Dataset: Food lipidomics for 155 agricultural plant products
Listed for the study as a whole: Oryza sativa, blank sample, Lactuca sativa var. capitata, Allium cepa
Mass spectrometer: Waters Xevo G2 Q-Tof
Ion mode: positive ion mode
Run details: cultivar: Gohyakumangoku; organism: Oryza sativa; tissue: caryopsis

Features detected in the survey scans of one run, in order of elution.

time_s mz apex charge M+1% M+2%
369 871.695 6.3e2 - - -
369 805.678 6.1e2 - - -
370 804.657 1.4e3 1 42 -
370 171.148 1.2e3 - - -
370 267.146 7.2e2 - - -
370 199.104 6.8e2 - - -
370 137.097 6.2e2 - - -
370 205.082 6.1e2 - - -
370 606.547 6.0e2 - - -
370 225.147 5.9e2 - - -
370 877.629 1.3e3 - - -
370 288.178 6.0e2 - - -
371 980.765 1.2e3 - - -
371 828.649 9.7e2 - - -
371 1002.754 9.0e2 - - -
371 450.348 7.3e2 - - -
371 239.127 6.2e2 - - -
371 209.121 5.9e2 - - -
372 997.791 1.8e3 1 57 -
372 605.552 1.2e3 - - -
372 127.075 7.1e2 - - -
372 225.118 1.0e3 - - -
372 600.575 8.5e2 - - -
372 195.139 8.2e2 - - -
372 153.091 6.6e2 - - -
373 169.087 1.7e3 - - -
373 211.143 9.2e2 - - -
373 185.117 8.4e2 - - -
373 246.173 7.0e2 - - -
373 197.118 9.4e2 - - -
373 139.076 6.3e2 - - -
374 213.107 1.0e3 - - -
374 932.800 1.0e3 - - -
374 199.171 6.4e2 - - -
374 198.160 6.3e2 - - -
374 114.093 6.1e2 - - -
374 253.184 6.1e2 - - -
374 935.713 7.1e2 - - -
374 716.524 6.7e2 - - -
374 201.114 6.4e2 - - -
375 807.666 6.3e2 - - -
375 839.627 1.2e3 - - -
375 858.692 1.1e3 - - -
375 1006.785 8.2e2 - - -
375 1024.805 7.6e2 - - -
375 698.262 7.5e2 - - -
375 1002.773 6.6e2 - - -
375 119.090 6.1e2 - - -
377 225.113 8.0e2 - - -
377 519.288 7.6e2 - - -
377 413.276 6.6e2 - - -
377 141.091 6.3e2 - - -
378 1023.791 1.2e3 - - -
378 851.614 9.9e2 1 64 -
378 269.247 8.0e2 - - -
378 156.109 7.9e2 - - -
379 211.134 1.5e3 - - -
379 371.315 1.1e3 - - -
379 205.091 7.4e2 - - -
379 934.792 6.6e2 - - -
379 720.645 1.3e3 1 49 -
379 302.200 6.5e2 - - -
380 871.581 1.2e3 1 57 -
381 871.567 1.1e3 1 63 -
381 384.336 7.1e2 - - -
382 932.781 1.1e3 - - -
382 905.769 9.2e2 - - -
382 257.209 6.0e2 - - -
383 288.180 1.0e3 - - -
383 821.699 8.2e2 - - -
383 255.159 7.1e2 - - -
383 872.588 6.5e2 - - -
384 846.709 1.6e3 - - -
384 201.114 6.7e2 - - -
385 880.763 1.1e3 1 58 -
385 449.331 7.9e2 - - -
385 904.756 1.8e3 - - -
385 229.147 1.1e3 - - -
385 209.118 8.6e2 - - -
385 213.152 6.1e2 - - -
386 293.175 8.9e2 - - -
386 137.098 6.9e2 - - -
386 983.787 6.0e2 - - -
387 251.186 1.7e3 - - -
387 151.096 8.0e2 - - -
388 907.778 1.8e3 - - -
388 873.717 1.3e3 - - -
388 205.086 7.0e2 - - -
388 193.123 6.9e2 - - -
388 187.131 6.6e2 - - -
389 114.092 1.0e3 - - -
389 111.091 8.8e2 - - -
389 101.058 6.5e2 - - -
389 886.732 6.4e2 - - -
389 190.959 1.7e3 - - -
389 141.090 7.9e2 - - -
389 830.649 6.7e2 1 57 -
389 979.792 6.4e2 - - -
389 195.124 6.3e2 - - -
389 237.170 6.2e2 - - -
